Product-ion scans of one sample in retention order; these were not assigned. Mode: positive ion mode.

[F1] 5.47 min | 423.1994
strong (>30%): 369.3644 285.2887 285.2581 285.1772 254.2355 240.1374 219.1707 211.1976 173.0817 170.1561

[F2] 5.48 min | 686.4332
strong (>30%): 438.2499 420.2463 351.2280 333.2201 282.2062 264.1971 254.2119 231.1721 187.1078 159.1151

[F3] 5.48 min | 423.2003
strong (>30%): 423.2063
weak (<5%): 383.1371 331.1252 214.0836 211.0061 179.0823 165.0367 155.1096 154.0914 141.0745

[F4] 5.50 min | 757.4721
strong (>30%): 757.4766 412.2451 405.2402 394.2322 376.2247 325.2129 274.1381 256.1262 238.1818 231.1715

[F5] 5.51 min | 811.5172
strong (>30%): 811.5148 448.2749 361.2506 292.2267 256.1271 229.1560
medium (5-30%): 520.2971 433.2664 293.2321 274.1357

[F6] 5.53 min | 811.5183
strong (>30%): 811.5190 547.3545 448.2807 433.2638 292.2283 229.1548
medium (5-30%): 502.2946 431.2816 430.2688 274.1329

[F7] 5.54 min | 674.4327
strong (>30%): 412.2410 394.2362 325.2114 307.2037 256.1910 256.1307 245.1861 238.1790 228.1978
medium (5-30%): 146.1168

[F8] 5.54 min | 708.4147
strong (>30%): 708.4136
medium (5-30%): 706.4011 690.4013 622.0738 596.3345 595.3387 565.2983 496.2439 427.2039 356.1191

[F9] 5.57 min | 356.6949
strong (>30%): 356.6938 277.1561
medium (5-30%): 348.1087 318.0965 317.6743 295.6967 276.7167 247.1371 215.0917 210.0783

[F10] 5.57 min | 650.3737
strong (>30%): 650.3746 325.2746
medium (5-30%): 538.2936 537.2891 519.2765 424.2053 328.1485 326.2793 155.0113 98.9867

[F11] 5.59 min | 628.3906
strong (>30%): 384.2129 366.2047 297.1830 279.1692 269.1840 245.1858 228.1602 210.1501 200.1665 182.1562

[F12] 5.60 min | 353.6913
strong (>30%): 353.6892 103.0765
medium (5-30%): 344.6882 337.1817 319.1773 297.1627 274.1494 250.1367 163.1348 104.0822

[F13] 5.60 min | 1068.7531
strong (>30%): 401.3372 383.3262
medium (5-30%): 537.3276 519.3199 420.2470 405.2367 402.3393 365.3141 318.2033 115.0871

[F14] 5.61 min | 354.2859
strong (>30%): 103.0758
medium (5-30%): 337.1827 319.1667 297.1454 294.1686 236.1336 163.1322 107.0663 104.0818
weak (<5%): 119.0731

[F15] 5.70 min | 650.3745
strong (>30%): 650.3839
medium (5-30%): 552.3036 551.3054 537.2925 452.2299 337.1073
weak (<5%): 533.2919 439.1712 338.1129 325.2809

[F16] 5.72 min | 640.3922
strong (>30%): 602.0159 394.2333 325.2097 323.1942 313.2739 238.1864 236.1646 231.1684 157.0617 115.0875

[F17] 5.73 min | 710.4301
strong (>30%): 710.4282
medium (5-30%): 708.4120 708.3167 648.2941 598.3644 597.3468 375.1900 290.2054 256.1268 231.1707

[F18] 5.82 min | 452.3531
strong (>30%): 353.2509
medium (5-30%): 354.2567 297.1872 241.1198 227.1055 203.1413 191.1533 100.1049
weak (<5%): 185.1379 147.0889

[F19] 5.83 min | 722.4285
strong (>30%): 720.4178 720.3619 705.4552 704.4664 692.4192 686.3663 678.4333 648.3881 450.2692 354.2065

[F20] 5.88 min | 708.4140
strong (>30%): 708.4130
medium (5-30%): 706.4205 705.4213 595.3303 553.2658 552.2602 442.2330 439.1796
weak (<5%): 256.1284 231.1701

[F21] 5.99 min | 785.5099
strong (>30%): 670.4321 539.3478 521.3250 440.2791 422.2592 405.2385 353.2424 266.2075 256.1266 231.1709

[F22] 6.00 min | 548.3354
strong (>30%): 256.2643 179.0363 133.0607
medium (5-30%): 388.2891 298.2811 257.2638 217.0308 150.0567 133.0299 132.0506

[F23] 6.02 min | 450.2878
strong (>30%): 326.2542
medium (5-30%): 327.3135 327.2721 327.2481 308.2673 282.2744 280.2494 280.2128 239.2458 239.2247

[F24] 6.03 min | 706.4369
strong (>30%): 593.3637
medium (5-30%): 704.4316 594.3607 594.3175 593.2130 480.2567 442.2551 354.2336 284.2235 256.1073

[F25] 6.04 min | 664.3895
strong (>30%): 664.3879 622.0293
medium (5-30%): 552.3021 551.3059 420.2506 351.2247 264.1955 115.0875
weak (<5%): 480.2674 452.2398

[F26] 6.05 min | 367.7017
strong (>30%): 367.7032
medium (5-30%): 358.6982 348.6913 347.2320 347.2100 344.7017 310.6751 291.2449 273.1523 269.1272

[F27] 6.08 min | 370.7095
strong (>30%): 370.7097 361.7024 348.6989 339.6949
medium (5-30%): 355.7042 349.6889 340.1948 336.1722 238.1145 183.1761

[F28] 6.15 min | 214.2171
strong (>30%): 197.1930 195.1776 152.1445 144.1433 128.1182 116.0933 114.9513 107.0752 100.1033 98.9791

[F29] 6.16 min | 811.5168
strong (>30%): 696.4453 466.2952 448.2703 405.2303 379.2599 292.2280 274.1328 256.1263 231.1687 187.1041

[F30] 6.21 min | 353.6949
strong (>30%): 339.6813 339.1877 320.1609 319.1674 294.1738 282.1395 262.0659 254.1374 244.1319 109.1034

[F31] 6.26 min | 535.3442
strong (>30%): 256.2628 179.0368 171.0758
medium (5-30%): 388.2819 298.2708 257.2641 239.2374 204.0332 150.0576 133.0329

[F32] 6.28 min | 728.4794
strong (>30%): 466.2943 448.2803 310.2391
medium (5-30%): 484.3003 379.2596 361.2510 292.2274 282.2426 245.1890 146.1183

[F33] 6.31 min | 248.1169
strong (>30%): 203.0266 185.0138 167.0045
medium (5-30%): 221.0390 165.1202 165.0099 159.0298 157.0567 137.0632 123.0121

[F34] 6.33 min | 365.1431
strong (>30%): 363.1942 267.2119 243.1020 243.0621 235.1044 233.0139 192.1741 167.9980 163.0325 145.1000

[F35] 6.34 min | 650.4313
strong (>30%): 420.2404 402.2327 333.2100 282.2002 264.1892 236.1976 187.1080 159.1106
medium (5-30%): 239.0964 211.1021

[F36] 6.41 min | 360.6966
strong (>30%): 360.6952
medium (5-30%): 356.1728 351.6883 333.1781 316.6956 304.1348 280.1304 225.1140 223.1072 190.1086

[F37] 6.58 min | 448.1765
strong (>30%): 448.1750 405.1942 404.1859
medium (5-30%): 446.2663 404.0984 366.7098 211.1496 173.0819 162.0122 132.0926

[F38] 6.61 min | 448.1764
strong (>30%): 448.1736 404.1872
medium (5-30%): 406.1875 405.1975
weak (<5%): 378.2050 351.6750 311.0118 246.0072 183.0770 95.0847

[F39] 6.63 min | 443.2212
strong (>30%): 382.2011 272.0552 155.0162
medium (5-30%): 383.2069 228.0702 210.0606 198.0590 163.1485 119.0631
weak (<5%): 157.0122

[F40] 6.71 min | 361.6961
strong (>30%): 323.1853 233.1451 173.1254 133.0966 100.1086
medium (5-30%): 359.3641 260.1612 234.1482 175.1447 143.0645

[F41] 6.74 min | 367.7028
strong (>30%): 367.7023 287.1664 273.1402
medium (5-30%): 358.7076 352.6884 347.1949 310.6707 284.3025 269.0539 143.0910

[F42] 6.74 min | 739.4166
strong (>30%): 739.4119
medium (5-30%): 448.1845
weak (<5%): 466.2827 449.2532 448.2774 292.2306 283.2535 256.1242 184.0829 159.1154

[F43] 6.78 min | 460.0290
strong (>30%): 247.0647 247.0385 231.0647 191.0715 191.0484
medium (5-30%): 262.0539 248.0708 233.0659 219.0487 201.0584

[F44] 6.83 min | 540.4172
strong (>30%): 341.3283 340.3284 283.2690
medium (5-30%): 540.4190 341.2796 340.2494 284.2763 283.1969 123.1189 102.0893

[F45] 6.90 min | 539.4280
strong (>30%): 340.3210 281.2094
medium (5-30%): 341.3291 283.2578 283.2265 282.2160
weak (<5%): 374.7185

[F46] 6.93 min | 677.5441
strong (>30%): 351.2622 350.2599
medium (5-30%): 417.2809 383.2824 376.3208 376.2900 376.2339 375.2778 294.1483 140.0661

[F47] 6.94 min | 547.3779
strong (>30%): 256.2674 179.0383
medium (5-30%): 388.2915 257.2714 239.2369 233.0956 216.0686 172.0777 150.0565 133.0322

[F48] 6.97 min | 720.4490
strong (>30%): 720.4510 718.4359
medium (5-30%): 676.4517 608.3770 607.3745 606.3555 605.3633 506.2760 494.2943 283.2634

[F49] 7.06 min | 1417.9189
strong (>30%): 721.4553 720.4525
medium (5-30%): 722.4520

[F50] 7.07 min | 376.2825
strong (>30%): 269.2416 250.1805 245.1217 204.0733 168.0036 151.0343 140.0759 119.0936 100.1138 95.0461

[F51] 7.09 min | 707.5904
strong (>30%): 705.3758 354.3008 118.0837
medium (5-30%): 705.4204 448.3045 356.1181 355.2912 310.2396 219.2152 118.1117

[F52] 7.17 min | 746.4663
strong (>30%): 746.4561
medium (5-30%): 711.5135 634.3887 633.3770 453.2274 427.2294
weak (<5%): 711.4796 633.3147 615.3755 184.0721

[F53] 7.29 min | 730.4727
strong (>30%): 728.4204 621.3768 457.2755 311.2931 229.1407 211.1289 188.1032 184.0760 144.0765 108.0785

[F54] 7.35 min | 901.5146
strong (>30%): 901.5139 445.2433 401.2161 255.1620 217.1078 211.1322 173.0819 155.0715 129.0542 111.0460

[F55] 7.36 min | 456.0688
strong (>30%): 289.0819 272.0597 207.0031
medium (5-30%): 255.0927 208.0074 191.9894 180.9932 179.9919 154.0684 148.0190

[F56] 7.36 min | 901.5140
strong (>30%): 901.5148 629.3553 401.2179 357.1952 345.1533 255.1595 211.1351 173.0798 155.0715 129.0530

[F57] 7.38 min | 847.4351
strong (>30%): 847.4420
medium (5-30%): 599.4429 545.4064 435.3556 392.2229 354.2047 324.2213 311.2849 188.0970 115.0573

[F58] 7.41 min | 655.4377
strong (>30%): 655.4376
medium (5-30%): 115.0874
weak (<5%): 379.3196 369.3163 351.3042 349.2750 308.2752 209.1183 116.0678 114.0539

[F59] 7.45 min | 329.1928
strong (>30%): 252.1437 251.1430 105.0704
medium (5-30%): 147.0854

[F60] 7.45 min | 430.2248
strong (>30%): 430.2216 397.2133 329.0697 219.0011 162.0410
medium (5-30%): 319.2960 247.0030 235.1048 122.0934 113.0922

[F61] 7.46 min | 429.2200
strong (>30%): 429.2158
medium (5-30%): 427.2999 247.0030 232.0921 219.0072 184.0757 175.1144 165.0945 106.0732 105.0734

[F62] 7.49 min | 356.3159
strong (>30%): 118.0916 118.0719
medium (5-30%): 300.0667 135.1228 131.0412 129.0782 107.0988 99.0401 95.1105 95.0711

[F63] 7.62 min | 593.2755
strong (>30%): 593.2729
medium (5-30%): 590.3683 534.2621 533.2579 530.3451 505.2268 460.2392
weak (<5%): 591.3245 590.3145 565.2553

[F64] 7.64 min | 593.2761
strong (>30%): 593.2783
medium (5-30%): 591.3629 590.3632 534.2612 533.2604 505.2144 460.2375 358.1991 281.1495 149.1010

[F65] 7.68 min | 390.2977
strong (>30%): 313.1620 260.0712 225.1531 225.1413 205.0439 173.1850 167.9559 152.1558 145.0651 105.0676

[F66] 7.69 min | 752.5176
strong (>30%): 504.3422 435.3133 417.3096 407.3289 405.2390 349.2939 348.2892 256.1252 231.1711
medium (5-30%): 366.2937

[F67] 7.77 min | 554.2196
strong (>30%): 239.1478
medium (5-30%): 399.8016 355.0783 316.1048 299.0923 240.1472 240.0982 225.0945 225.0481 161.0952

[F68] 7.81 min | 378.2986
strong (>30%): 378.2953
medium (5-30%): 368.3881 362.3084 339.2072 265.1862 190.1022 184.0711 125.0913 118.0591 107.0798

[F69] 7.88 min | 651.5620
strong (>30%): 369.3170 352.2914 351.3046 115.0906
medium (5-30%): 387.3327 370.3195 353.3002 333.2956 237.2218 133.1050

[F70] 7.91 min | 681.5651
strong (>30%): 403.3251 385.3137 115.0936
medium (5-30%): 411.3672 386.3084 368.3049 367.3053 349.2958 271.2557 116.0731

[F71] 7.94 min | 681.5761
strong (>30%): 681.5689 385.3082 116.0769 115.0897
medium (5-30%): 403.3553 403.3210 386.3061 349.2914 270.2438 159.0779

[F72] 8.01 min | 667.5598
strong (>30%): 667.5541 385.3117 115.0878
medium (5-30%): 621.9907 403.3107 386.3015 385.2823 349.2854 133.0909 116.0725

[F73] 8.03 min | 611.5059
strong (>30%): 115.0907
medium (5-30%): 611.5025 357.2781 347.2586 330.2427 329.2493 293.2290 179.1442 174.0835 116.0772

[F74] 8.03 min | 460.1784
strong (>30%): 237.1267
medium (5-30%): 405.1142 356.1147 293.1884 293.1476 238.1274 222.1102 209.1224 105.0746 105.0596

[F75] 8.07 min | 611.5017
strong (>30%): 116.0719 115.0876
medium (5-30%): 383.2655 357.3021 357.2727 340.2233 329.2450 174.0802 159.0747 133.0968

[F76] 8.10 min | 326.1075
strong (>30%): 199.9703
medium (5-30%): 242.2513 201.9671 200.9720 166.9892 165.9834

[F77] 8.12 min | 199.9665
strong (>30%): 166.9889 165.9802
medium (5-30%): 199.9657 185.0467 168.9845 167.9935 166.9621 138.9569 108.0147 105.0561

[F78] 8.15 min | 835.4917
strong (>30%): 835.4839
weak (<5%): 833.5419 720.5107 670.5306 663.3470 607.3039 576.5229 575.5048 386.1931 334.2838

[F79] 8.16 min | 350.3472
strong (>30%): 269.2318 268.2421 234.2187 233.2196 168.1318 114.0816 111.1099 109.0925 100.0816 97.1098

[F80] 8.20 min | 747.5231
strong (>30%): 747.5189
medium (5-30%): 653.4535 629.4962 604.5318 603.5388 184.0728
weak (<5%): 745.3373 312.2946 253.2674 201.1600

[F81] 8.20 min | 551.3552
strong (>30%): 551.3547 491.3352 185.0806 167.0728 133.1028
medium (5-30%): 549.3303 440.2335 380.2186 271.2263 221.1444

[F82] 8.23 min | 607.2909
strong (>30%): 607.2997 547.2836
medium (5-30%): 549.2811 548.2881 547.2240 461.2194 460.2325 311.2982 191.1517 191.1305

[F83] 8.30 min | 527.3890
strong (>30%): 527.3813
medium (5-30%): 296.0323
weak (<5%): 341.1719 338.3634 287.9613 272.2702 243.1009 195.0960 137.1362 121.0662

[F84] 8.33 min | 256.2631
strong (>30%): 198.1172 186.1862 167.9914 156.0559 128.1078 125.0861 116.1087 102.0913 102.0701 97.1021

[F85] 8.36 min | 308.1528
strong (>30%): 167.9935
medium (5-30%): 308.1487 169.9844 168.9931

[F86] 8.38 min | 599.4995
strong (>30%): 599.5010 389.3046 115.0913
medium (5-30%): 371.2901 353.2881 343.2937 236.1389 133.1044 116.1004 95.0928

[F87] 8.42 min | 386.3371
strong (>30%): 386.3427
medium (5-30%): 320.2537 305.2563 263.1127 256.2759 180.9606 177.1695 149.1026 116.0733 103.1024

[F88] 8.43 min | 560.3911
strong (>30%): 560.3973
medium (5-30%): 501.3802 500.3822 449.2785 448.2649 388.2471 336.1319 254.1402 236.1304 181.1229

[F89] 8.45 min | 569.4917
strong (>30%): 569.4964 387.3309 369.3213 352.3086 351.3141 333.3053 323.2838 133.0987 116.0734 115.0882

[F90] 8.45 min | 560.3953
strong (>30%): 558.4730 500.3772 500.3375 448.2969 448.2564 388.2463 236.1560 236.1039 193.0331 173.0827

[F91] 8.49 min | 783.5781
strong (>30%): 413.2690 393.2984 184.0759
medium (5-30%): 414.2710 394.3035 391.2875
weak (<5%): 395.3063 301.1454

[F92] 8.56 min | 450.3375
strong (>30%): 450.3391
medium (5-30%): 369.2719 368.2658
weak (<5%): 370.2675 352.2380 336.2139 218.1610 191.1441 167.9987 111.1299

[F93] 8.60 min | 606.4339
strong (>30%): 434.2883 336.1820 322.1671 295.2097 276.1591 258.1491 235.1342 217.1198 190.1305
medium (5-30%): 337.1890

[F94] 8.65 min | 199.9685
strong (>30%): 166.9864
medium (5-30%): 199.9679 168.9760 167.9736 165.9794 123.0123 122.0053 109.0386

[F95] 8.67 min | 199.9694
strong (>30%): 166.9911 165.9821
medium (5-30%): 167.9892 139.9733 138.9754 108.9993 108.0087
weak (<5%): 109.0161 107.9890 99.1334

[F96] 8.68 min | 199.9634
strong (>30%): 166.9860 165.9810
medium (5-30%): 168.9828 167.9943 155.9734
weak (<5%): 139.9730 128.9524 98.9935

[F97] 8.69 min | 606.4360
strong (>30%): 434.2854 322.1633 304.1531 276.1590
medium (5-30%): 546.4030 323.1685 322.1261 235.1307 217.1198 192.0634

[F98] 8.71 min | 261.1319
strong (>30%): 261.1331
medium (5-30%): 227.1123 204.1282 201.1390 174.0961 168.0721 167.0778 161.1360 133.0687 106.0660

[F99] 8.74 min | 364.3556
strong (>30%): 284.2934 199.9672
medium (5-30%): 285.3162 284.2397 283.2688 282.2820 265.2518 166.9844 165.9781 95.0930

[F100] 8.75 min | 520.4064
strong (>30%): 296.1546 250.1526 191.1139
medium (5-30%): 408.2737 278.1422 250.1070 232.1303 209.1142 190.1328 149.1037

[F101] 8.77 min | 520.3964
strong (>30%): 520.4016 296.1513 278.1396 251.1500 250.1439 191.1069
medium (5-30%): 232.1338 190.1224 163.1149 149.1006

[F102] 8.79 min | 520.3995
strong (>30%): 250.1427
medium (5-30%): 408.2641 296.1544 278.1391 251.1395 232.1273 209.1219 191.1097 190.1280 149.0938

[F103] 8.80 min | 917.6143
strong (>30%): 581.2240 527.2903 471.2251 415.1651
medium (5-30%): 637.2975 619.2883 563.2283 528.2944 472.2421 416.1676

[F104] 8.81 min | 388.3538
strong (>30%): 386.2567 304.1703
medium (5-30%): 388.3503 341.3580 306.1695 305.1729 304.0876 163.0633
weak (<5%): 370.0842 231.1137

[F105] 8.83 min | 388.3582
strong (>30%): 388.3623 386.2620 304.1777
medium (5-30%): 386.2096 305.1938 305.1754 304.1224 267.0565 221.1817 130.1593

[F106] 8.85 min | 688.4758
strong (>30%): 686.4802 629.4786 628.5543 628.4723 628.4065 576.4105 576.3698 549.5162 516.3365 308.1603

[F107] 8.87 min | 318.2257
strong (>30%): 318.2212
medium (5-30%): 162.0555 162.0341 151.0277 149.0212
weak (<5%): 284.2480 152.0609 150.0217 136.0264 95.0836

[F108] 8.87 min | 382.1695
strong (>30%): 199.9700
medium (5-30%): 201.9700 200.9767 166.9901 165.9870
weak (<5%): 167.9947

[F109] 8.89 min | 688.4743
strong (>30%): 688.4727
medium (5-30%): 686.4180 628.4561 576.3517 574.3278 549.4557 516.3261 310.1494 290.1548 262.1431

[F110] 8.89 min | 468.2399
strong (>30%): 412.1819 189.1300
medium (5-30%): 468.2417 414.1772 413.1783 412.1222 356.1158 300.0552 190.1316 175.1146

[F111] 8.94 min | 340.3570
strong (>30%): 257.2527 256.2578 102.0921
medium (5-30%): 338.3350 257.2858 214.2198 200.1853 144.1327 116.1066 114.0899

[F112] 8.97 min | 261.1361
strong (>30%): 259.1295 219.1012 189.0757 184.1025 176.1394 133.0723
medium (5-30%): 162.1088

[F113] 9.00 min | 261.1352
strong (>30%): 261.1314
medium (5-30%): 220.1116 219.0492 194.0606 187.0812 184.1011 179.0947 167.0791
weak (<5%): 149.0226

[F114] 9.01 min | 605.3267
strong (>30%): 181.0447 170.9715
medium (5-30%): 603.5043 603.4581 213.0491 213.0226 212.9895 194.9250 171.9630 130.9307

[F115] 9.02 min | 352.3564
strong (>30%): 167.9948
medium (5-30%): 350.2262 270.2660 242.2821 242.2495 180.0976 170.9885 169.0012 138.1288 130.1677

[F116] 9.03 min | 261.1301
strong (>30%): 204.1411 201.0936 194.8451 184.0974 183.0929 176.1014 163.1225 156.0695 152.0493 150.0693

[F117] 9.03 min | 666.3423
strong (>30%): 666.3326 351.2639
medium (5-30%): 552.3586 385.3068 383.3164 356.1092 352.2650 352.2346 351.2114 115.0781

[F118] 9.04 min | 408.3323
strong (>30%): 137.0455
medium (5-30%): 298.2011 297.2180 284.2979 275.2851 168.0052 135.0536 135.0353 111.1121 103.0402

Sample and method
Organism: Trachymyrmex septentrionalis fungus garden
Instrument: maXis
Study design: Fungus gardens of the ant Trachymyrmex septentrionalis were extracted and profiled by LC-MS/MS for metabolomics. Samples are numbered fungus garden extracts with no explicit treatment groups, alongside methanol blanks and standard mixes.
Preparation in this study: Fungus garden extracted with DCM:MeOH 2:1; UPLC on Kinetex 1.7 um C18 column (50x2.1 mm) with maXis Q-TOF (Bruker) ESI MS/MS.
Material: fungus garden
Extract: DCM:MeOH 2:1
Method: C18 UHPLC, maXis Q-TOF ESI
Project: 20180213 NSF FGA metadata MassIVE
Repository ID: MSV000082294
